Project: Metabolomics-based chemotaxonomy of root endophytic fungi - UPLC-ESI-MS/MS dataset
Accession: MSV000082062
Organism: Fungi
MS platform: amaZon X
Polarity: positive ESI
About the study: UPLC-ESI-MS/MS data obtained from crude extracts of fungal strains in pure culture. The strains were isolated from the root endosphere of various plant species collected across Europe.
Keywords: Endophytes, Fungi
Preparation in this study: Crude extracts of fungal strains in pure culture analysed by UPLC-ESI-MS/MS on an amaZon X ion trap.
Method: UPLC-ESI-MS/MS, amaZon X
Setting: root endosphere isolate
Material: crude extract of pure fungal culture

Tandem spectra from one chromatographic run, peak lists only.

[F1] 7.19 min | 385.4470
>15%: m/z 241.1045 349.1835 350.2144 367.2389 368.2227
<15%: m/z 199.0941 211.1257 223.1400 225.1472 253.0515 259.1727 271.1925 273.1642 275.1531 291.1227 309.2282 338.2931 355.2006

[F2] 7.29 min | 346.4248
>15%: m/z 310.2853 311.2809 328.2774 329.2561
<15%: m/z 109.0992 177.1747 212.1427 256.2327 257.3089 258.2036 292.2908 293.2968 298.3453 326.3271 327.2610

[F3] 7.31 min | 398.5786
>15%: m/z 223.0973 253.1338 269.0784 271.1239 272.1523 323.2687 325.1709 327.2527 335.1758 337.1695 351.2191 353.1532 354.2230 361.2315 363.1290 379.1840 380.2139 381.1859

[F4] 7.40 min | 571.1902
>15%: m/z 535.0093 535.9884 538.9780 552.9772 554.0093
<15%: m/z 509.2274 510.9955 515.0345 520.9915 536.9902 539.9893 540.8414 541.0300 554.9756

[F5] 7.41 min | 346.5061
>15%: m/z 310.3069 311.3087 328.2563 329.3099
<15%: m/z 216.1650 256.2198 258.2115 263.1674 273.2433 284.3106 287.0343 291.1209 292.2914 293.2912 298.2402 304.1397 309.2892 327.2487

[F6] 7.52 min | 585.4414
>15%: m/z 261.0081 525.2310 526.2224 527.2371 554.9512
<15%: m/z 220.2026 231.9281 303.0337 338.1839 355.0853 369.0497 426.1468 490.1156 508.8194 542.0850 543.0847 552.9673 553.9951

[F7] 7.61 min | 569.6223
>15%: m/z 509.2556 510.2469
<15%: m/z 353.1912 354.2679 355.1075 439.1938 511.2837

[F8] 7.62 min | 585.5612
>15%: m/z 525.2518 526.2151
<15%: m/z 218.1155 260.9569 324.1156 353.0531 369.1703 370.1555 476.2094 526.9821 527.2849 540.9011 541.1519 542.8344 543.1977 554.9178 557.0165 569.0340

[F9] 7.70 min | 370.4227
>15%: m/z 352.2843
<15%: m/z 308.2916 309.3700 310.2653 311.2079 326.2912 334.3422 350.2733 351.2814 353.2673

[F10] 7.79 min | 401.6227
>15%: m/z 241.0955 339.1451 354.2686 365.2136 366.2072 372.2626 382.2705 383.2317 384.2238
<15%: m/z 243.1893 259.1182 336.2716 340.2170 347.2260 353.2280 355.2178 371.2003 385.2038

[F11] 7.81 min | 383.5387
>15%: m/z 323.1483 347.1566 365.2093 366.2766
<15%: m/z 227.1245 239.0850 251.0793 253.1270 255.1445 257.1385 263.1575 267.1168 269.0759 307.2503 325.1002 337.2322 353.1670 364.2583

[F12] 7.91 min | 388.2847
>15%: m/z 314.2272 352.3131 353.3052 368.2699 370.2846 371.2881
<15%: m/z 268.1782 282.1843 296.2451 310.3486 315.2492 326.3449 334.3042 335.2102 350.2935 351.1985 369.3033 370.9059

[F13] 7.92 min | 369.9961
>15%: m/z 350.2771 351.3250 352.2873 353.2587
<15%: m/z 275.2223 292.2452 293.2408 296.2963 297.2288 308.3409 310.2507 333.2938 334.3570 335.1804

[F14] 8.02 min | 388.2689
>15%: m/z 314.2628 352.3072 353.3022 368.3110 369.3167 370.2787 371.3000
<15%: m/z 296.2775 300.2375 315.2671 326.3138 327.3254 334.3273 335.3112 340.2911 342.3239 350.3386 351.3448

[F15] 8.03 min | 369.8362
>15%: m/z 350.2812 351.2604 352.3060
<15%: m/z 241.1785 255.2354 273.1222 279.1436 282.2170 296.2574 308.2661 309.2083 310.2851 325.1454 326.3393 334.2322 335.1206 340.2452 353.2046

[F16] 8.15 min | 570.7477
>15%: m/z 511.0358 539.0131 555.9974 556.9574
<15%: m/z 483.9956 495.9928 496.9869 512.0126 513.0006 524.0786 528.0557 529.0702 540.0088 541.0093 541.8709 557.9930

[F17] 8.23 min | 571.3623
>15%: m/z 510.9907 539.0073 555.9832 556.9636
<15%: m/z 231.0071 484.1154 496.9356 499.1746 511.9888 512.9987 526.8837 527.9942 539.9799 540.9418 541.9573 557.9962

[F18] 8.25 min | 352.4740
>15%: m/z 275.2638 282.2567 292.2797 310.3030 334.3016 335.3223
<15%: m/z 109.1303 135.1623 149.1924 191.0590 205.1909 226.2391 268.2352 278.2551 283.1690 293.2696 296.3172 311.3154

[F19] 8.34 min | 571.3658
>15%: m/z 511.0453 522.0660 525.0361 538.9960 553.0181 554.0260 556.0089 556.9788
<15%: m/z 512.0612 521.0055 523.0514 524.0641 525.9838 540.0144 540.9982 542.0013 555.0377 557.9697

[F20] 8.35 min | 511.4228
>15%: m/z 214.0673 494.3091 495.2249
<15%: m/z 185.0285 215.0582 232.1037 281.2318 285.0634 365.0276 381.1789 383.1461 383.4329 399.9989 400.2516 491.5217 492.3951 493.3314 496.2994

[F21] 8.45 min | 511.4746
>15%: m/z 214.0581 494.2774 495.2652
<15%: m/z 186.0664 215.1305 232.1095 380.9308 383.0919 400.2927 401.2154 425.2320 426.2217 464.9964 475.3013 482.9861 492.1877 493.3090 496.1930

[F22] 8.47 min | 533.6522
>15%: m/z 386.2527 387.2315 405.2101 406.2665 488.2673 489.2341 516.2482 517.2238
<15%: m/z 274.2155 301.2175 319.1898 334.0500 363.1222 372.3777 388.2254 472.3107 490.2172 515.1333

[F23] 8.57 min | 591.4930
>15%: m/z 214.1190 232.0967 233.1377 332.2072 360.1967 445.2363 573.3032 574.2620 575.2663
<15%: m/z 164.0265 215.0806 289.1954 342.2536 361.2374 453.2152 461.2668 462.2458 561.9651

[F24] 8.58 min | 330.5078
>15%: m/z 294.3009 312.2985 313.2747
<15%: m/z 295.2747

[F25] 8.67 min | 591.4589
>15%: m/z 214.1217 232.0670 233.1690 332.2279 360.1889 445.2719 561.9510 571.9880 573.2153 574.2508
<15%: m/z 363.1203 453.2346 462.2538 506.0984 527.1906 558.0630 564.9969 576.1504

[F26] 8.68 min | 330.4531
>15%: m/z 294.2920 310.2828 311.3016 312.2565
<15%: m/z 151.1479 191.1911 295.3364 313.3243

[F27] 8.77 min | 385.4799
>15%: m/z 349.2210 367.2301 368.2282
<15%: m/z 171.1394 211.1661 227.0998 237.1046 241.0981 243.1604 253.0964 255.1247 257.1960 259.1308 261.1127 267.1114 271.0987 309.1457 355.1830

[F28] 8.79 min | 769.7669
>15%: m/z 367.2030 368.2448 385.1829 733.4625 751.4271 752.4142
<15%: m/z 223.0926 249.1127 253.1669 259.1195 263.1028 271.1972 349.1980 365.1812 369.1382 383.1980 386.3357 401.2237

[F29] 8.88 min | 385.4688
>15%: m/z 349.2497 367.2386 368.2312
<15%: m/z 211.1646 223.1054 239.1049 241.0796 243.1446 253.1237 255.1160 259.1139 271.1377 273.1815 291.1754 309.1900 337.1907 350.2184 355.2017

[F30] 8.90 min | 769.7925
>15%: m/z 349.2422 367.1787 368.2639 385.2036 751.4355 752.4404
<15%: m/z 235.2429 249.1577 253.0861 351.1776 355.2255 365.1824 369.2982 383.2824 384.1933 386.2575 733.4332 734.5221
